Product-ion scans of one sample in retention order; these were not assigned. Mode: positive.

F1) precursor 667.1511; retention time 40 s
mz,Abund
213.0350,143
214.0350,60
226.1082,84
266.9554,65
309.9899,55
414.0203,65
559.0643,54
622.0887,1000
623.0812,193
624.0896,109

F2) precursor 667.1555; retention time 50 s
mz,Abund
112.0596,129
116.0532,120
213.0382,130
320.8393,78
399.0440,68
402.8635,62
540.9572,59
622.0925,1000
623.0971,88
624.0977,59

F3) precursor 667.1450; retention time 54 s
mz,Abund
134.0403,59
256.9008,51
347.0566,64
380.8074,51
420.9813,72
454.7982,51
540.0484,121
554.9789,59
622.0812,1000
623.0990,219

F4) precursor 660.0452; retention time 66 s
mz,Abund
106.9580,271
122.9362,166
174.9514,222
180.9096,237
226.9748,443
232.9296,200
242.9482,1000
248.8988,261
258.9188,227
378.9355,405

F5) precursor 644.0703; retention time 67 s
mz,Abund
106.9618,73
122.9339,101
158.9790,119
174.9564,62
226.9726,160
232.9297,40
242.9494,209
258.9222,67
300.9204,47
644.0742,1000

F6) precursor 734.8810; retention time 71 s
mz,Abund
122.9353,271
174.9552,168
190.9285,176
226.9709,169
242.9467,1000
258.9229,740
260.9214,134
378.9369,188
394.9128,100
446.9306,122

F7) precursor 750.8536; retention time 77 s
mz,Abund
122.9348,516
174.9536,118
190.9310,311
242.9481,789
258.9223,1000
260.9220,133
274.8997,295
326.9181,123
378.9352,141
394.9105,240

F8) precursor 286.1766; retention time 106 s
mz,Abund
98.0690,88
139.0613,192
181.1126,1000
209.1113,721
210.1125,80
227.1258,510
228.1291,89
251.1360,91
269.1515,95
286.1779,310

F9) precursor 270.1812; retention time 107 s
mz,Abund
110.0788,79
141.0781,127
164.1312,72
165.1154,154
182.1434,61
183.1293,315
210.1443,246
211.1266,1000
212.1315,163
270.1827,193

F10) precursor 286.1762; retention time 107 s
mz,Abund
110.0816,107
116.0792,111
129.1144,156
139.0622,103
175.1340,188
181.1165,1000
209.1104,729
221.1163,188
227.1221,310
229.1243,127

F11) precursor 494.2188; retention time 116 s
mz,Abund
126.0665,338
163.0884,297
171.0928,348
175.0879,584
187.0907,476
189.1037,1000
203.0824,938
217.1021,466
260.1096,336
278.1229,462

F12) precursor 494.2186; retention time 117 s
mz,Abund
102.0652,208
154.0631,279
157.0761,199
171.0959,192
175.0871,303
189.1062,1000
203.0873,455
217.1020,462
260.1095,603
278.1225,278

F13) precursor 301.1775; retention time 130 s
mz,Abund
127.0965,1000
128.1012,59
139.0976,71
141.1162,132
148.0871,63
155.0955,665
169.1113,125
244.1454,357
245.1442,85
267.1161,61

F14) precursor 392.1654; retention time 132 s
mz,Abund
102.0649,312
130.0608,353
136.0524,287
148.0720,856
181.0775,1000
185.0732,570
199.0912,459
227.0835,220
228.0663,242
310.1349,224

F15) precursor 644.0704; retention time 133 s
mz,Abund
112.0642,86
158.9216,80
177.1060,68
252.1160,73
268.1476,94
286.1747,1000
287.1791,203
324.0916,88
348.1701,78
457.7152,81

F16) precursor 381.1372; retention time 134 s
mz,Abund
143.1019,57
176.8545,59
198.1256,70
219.0685,564
220.0662,89
220.1189,74
254.1442,57
286.1757,99
363.1189,66
381.1366,1000

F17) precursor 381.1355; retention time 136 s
mz,Abund
97.0373,136
110.0847,72
137.0812,53
149.0829,51
175.1293,51
219.0668,442
221.0726,116
297.1736,53
319.1225,55
381.1324,1000

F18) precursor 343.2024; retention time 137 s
mz,Abund
173.1046,112
181.1116,478
209.1106,905
210.1146,137
215.1333,143
223.1432,122
251.1361,278
284.1537,131
286.1794,517
343.2029,1000

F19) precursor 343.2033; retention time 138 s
mz,Abund
115.0983,136
129.0778,92
181.1137,633
206.1090,113
209.1102,1000
215.1344,174
240.1680,126
251.1348,272
286.1755,319
343.2040,776

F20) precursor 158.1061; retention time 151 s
mz,Abund
94.9472,56
95.0686,53
112.0974,1000
113.0816,119
113.1191,59
116.0779,99
121.9540,75
141.0758,158
150.9980,61
158.1067,443

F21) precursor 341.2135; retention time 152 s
mz,Abund
130.0593,139
147.0887,497
158.1031,84
175.1357,56
195.0945,88
227.1185,148
244.1517,1000
245.1561,68
326.1811,62
341.2130,207

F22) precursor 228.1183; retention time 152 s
mz,Abund
97.0522,54
124.0218,33
132.9514,36
140.0831,39
141.0779,1000
142.0826,65
166.9582,32
169.0763,124
184.9723,97
211.0905,281

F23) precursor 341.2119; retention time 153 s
mz,Abund
130.0605,138
147.0893,189
153.0800,101
158.1085,85
195.0926,90
212.1270,55
227.1215,101
244.1503,1000
245.1530,70
341.2135,80

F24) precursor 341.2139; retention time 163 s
mz,Abund
111.1066,79
129.1131,76
130.0626,350
147.0895,384
171.0911,108
227.1300,144
244.1523,1000
245.1536,73
263.0735,99
341.2182,113

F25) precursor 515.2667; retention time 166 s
mz,Abund
155.0601,262
201.1043,70
205.0988,145
276.1714,70
294.1545,137
311.1697,283
340.2087,78
351.1756,77
386.2167,154
515.2667,1000

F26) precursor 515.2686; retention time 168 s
mz,Abund
112.0939,120
155.0595,133
156.0891,117
205.0966,151
294.1448,147
311.1724,175
344.1866,131
351.1772,114
386.2165,189
515.2646,1000

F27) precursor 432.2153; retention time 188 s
mz,Abund
112.0640,59
127.0963,119
128.0448,74
141.1170,56
157.0734,70
173.0695,252
189.1034,1000
190.1055,61
258.1969,54
299.1600,61

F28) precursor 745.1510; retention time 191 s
mz,Abund
112.0605,1000
113.0610,100
125.0809,46
163.0746,60
226.1081,46
324.0830,440
466.0251,68
622.0955,78
647.1817,76
739.0645,48

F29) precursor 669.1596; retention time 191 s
mz,Abund
112.0606,163
134.0438,211
226.1019,105
235.0188,127
324.0959,129
325.1475,110
346.0744,426
457.2051,77
622.0933,1000
623.0877,200

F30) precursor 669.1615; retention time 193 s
mz,Abund
112.0592,118
169.1136,47
235.0234,170
245.0954,47
266.1083,66
324.0886,106
346.0657,164
558.0444,62
622.0884,1000
623.0895,165

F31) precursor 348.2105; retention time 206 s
mz,Abund
102.0664,86
116.0823,102
128.1196,247
129.1156,112
148.0741,163
152.0724,184
155.1287,95
173.1444,1000
192.1354,85
247.1608,90

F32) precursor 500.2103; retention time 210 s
mz,Abund
110.0663,68
164.1337,61
176.0812,105
304.1630,131
320.1880,61
348.1854,1000
349.2054,93
366.1992,149
367.2086,62
500.2171,66

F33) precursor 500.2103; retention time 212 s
mz,Abund
110.0671,183
220.1185,136
286.1637,91
302.1826,91
320.1877,133
348.1878,1000
349.1939,370
366.2007,208
367.2228,118
450.2101,92

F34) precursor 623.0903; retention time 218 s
mz,Abund
331.9843,122
394.0071,207
414.0151,144
416.0109,145
456.0285,169
476.0370,237
478.0328,325
540.0561,849
558.0673,237
623.0889,1000

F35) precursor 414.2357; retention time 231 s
mz,Abund
102.0656,167
155.0956,202
189.1041,1000
190.1004,189
198.1522,81
209.1210,91
257.1367,114
286.1674,708
287.1574,99
343.1894,90

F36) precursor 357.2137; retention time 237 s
mz,Abund
127.0956,332
143.0937,418
155.0961,573
171.0959,230
187.1260,1000
214.1441,129
227.1233,136
244.1513,402
286.1802,283
357.2134,328

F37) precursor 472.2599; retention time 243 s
mz,Abund
148.0784,190
169.0765,114
171.0893,164
187.1226,120
205.1017,216
209.1135,248
223.1392,218
226.1354,136
343.2067,207
472.2635,1000

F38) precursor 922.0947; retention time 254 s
mz,Abund
98.9904,73
142.9606,79
196.9761,91
325.1462,102
326.1576,65
332.9170,192
350.9261,162
430.8989,426
448.9144,72
922.0999,1000

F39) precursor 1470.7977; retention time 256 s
mz,Abund
98.9939,101
196.9771,642
294.9651,1000
392.9504,846
490.9395,831
588.9222,692
686.9123,369
784.8913,278
882.8751,197
980.8436,94

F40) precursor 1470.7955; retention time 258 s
mz,Abund
98.9929,109
196.9801,665
294.9645,944
392.9510,1000
490.9356,812
588.9218,531
686.9073,357
784.8940,172
882.8835,96
980.8737,106

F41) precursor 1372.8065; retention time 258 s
mz,Abund
98.9903,59
196.9799,468
294.9662,981
392.9511,1000
490.9355,840
588.9285,401
686.9089,280
784.8913,208
882.9037,62
980.8729,55

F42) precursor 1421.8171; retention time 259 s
mz,Abund
98.9894,181
196.9787,1000
294.9644,888
392.9492,847
490.9366,594
588.9243,571
686.9124,363
784.8911,346
882.8832,322
1078.8408,174

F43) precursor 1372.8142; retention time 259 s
mz,Abund
98.9939,56
196.9792,702
294.9629,1000
392.9489,749
490.9348,723
588.9250,357
686.9144,155
784.8914,99
882.8668,65
980.8588,49

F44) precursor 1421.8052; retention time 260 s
mz,Abund
98.9964,89
196.9794,1000
294.9648,898
392.9498,735
490.9377,626
588.9227,352
686.9156,360
784.8896,154
882.8658,85
980.8873,65

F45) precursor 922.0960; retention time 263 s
mz,Abund
163.0730,77
234.9372,46
332.9097,135
350.9254,335
416.8872,42
430.9015,413
434.9167,71
448.9277,87
521.2656,43
922.0974,1000

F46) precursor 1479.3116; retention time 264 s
mz,Abund
196.9781,1000
294.9640,676
392.9519,320
490.9409,233
588.9287,251
605.9578,128
686.9172,162
708.8953,91
899.9013,97
997.8929,100

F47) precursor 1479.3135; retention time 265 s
mz,Abund
196.9792,1000
294.9658,991
392.9535,507
490.9321,137
507.9593,130
588.9205,230
605.9471,239
686.9133,135
784.8911,148
882.8942,142

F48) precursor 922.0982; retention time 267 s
mz,Abund
136.9555,44
196.9772,57
218.9712,32
332.9188,67
350.9317,213
430.9037,350
448.9129,65
528.8820,37
790.0818,65
922.0933,1000

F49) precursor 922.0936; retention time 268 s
mz,Abund
196.9830,47
325.1399,50
332.9195,73
350.9287,185
430.9049,364
432.9100,39
528.8898,87
577.7986,39
800.9528,44
922.0890,1000

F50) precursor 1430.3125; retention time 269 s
mz,Abund
196.9792,1000
294.9626,371
392.9547,537
409.9809,196
414.9353,185
490.9349,366
507.9650,107
588.9285,251
686.9099,118
703.9377,133

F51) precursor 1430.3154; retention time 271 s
mz,Abund
98.9933,139
196.9772,1000
294.9636,620
311.9889,108
392.9539,251
414.9377,94
490.9341,193
588.9384,126
605.9556,110
686.9059,114

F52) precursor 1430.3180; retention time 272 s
mz,Abund
98.9924,143
196.9792,1000
294.9648,566
392.9468,198
409.9785,149
414.9283,208
490.9363,346
588.9256,307
641.8533,153
806.8735,142

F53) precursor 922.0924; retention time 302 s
mz,Abund
142.9607,55
196.9797,82
289.1143,82
302.9911,54
350.9334,101
430.0731,60
435.0243,61
454.8835,61
527.7786,62
922.0892,1000

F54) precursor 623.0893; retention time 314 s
mz,Abund
331.9856,139
394.0096,264
414.0171,155
416.0130,121
456.0317,226
476.0405,258
478.0356,411
540.0587,947
558.0712,315
623.0923,1000

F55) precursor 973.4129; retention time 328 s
mz,Abund
127.0520,334
145.0624,749
147.0780,87
163.0738,1000
188.1306,79
283.0446,94
325.1412,969
326.1535,130
545.1140,81
581.0947,81

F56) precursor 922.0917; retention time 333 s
mz,Abund
112.0810,56
173.0361,111
283.0432,202
321.1159,57
538.9228,70
539.7447,60
596.9063,60
626.9385,58
631.1478,62
922.0983,1000

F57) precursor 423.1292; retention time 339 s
mz,Abund
97.0382,189
98.9936,1000
99.0535,83
115.0468,119
127.0485,314
145.0645,293
163.0773,121
210.0828,74
225.0298,69
261.0558,56

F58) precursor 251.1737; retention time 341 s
mz,Abund
110.0813,1000
129.1118,78
166.0787,178
178.1508,877
212.9695,78
213.1531,90
223.1745,605
224.1794,94
234.1429,275
251.1763,559

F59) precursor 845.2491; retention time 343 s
mz,Abund
97.0391,61
98.9920,277
127.0514,152
145.0622,694
163.0741,558
225.0381,312
261.0587,1000
262.0634,159
325.1440,773
423.1238,151

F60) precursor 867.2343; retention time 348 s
mz,Abund
261.0566,46
325.1442,33
347.1276,1000
348.1297,137
349.1279,36
445.1102,182

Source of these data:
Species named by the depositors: Colostethus panamansis
Mass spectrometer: maXis
Study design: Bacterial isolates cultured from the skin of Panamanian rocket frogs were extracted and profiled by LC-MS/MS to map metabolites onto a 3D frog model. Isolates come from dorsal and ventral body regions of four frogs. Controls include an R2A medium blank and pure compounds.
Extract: ethyl acetate
Setting: ventral skin
Medium: R2A broth
Study: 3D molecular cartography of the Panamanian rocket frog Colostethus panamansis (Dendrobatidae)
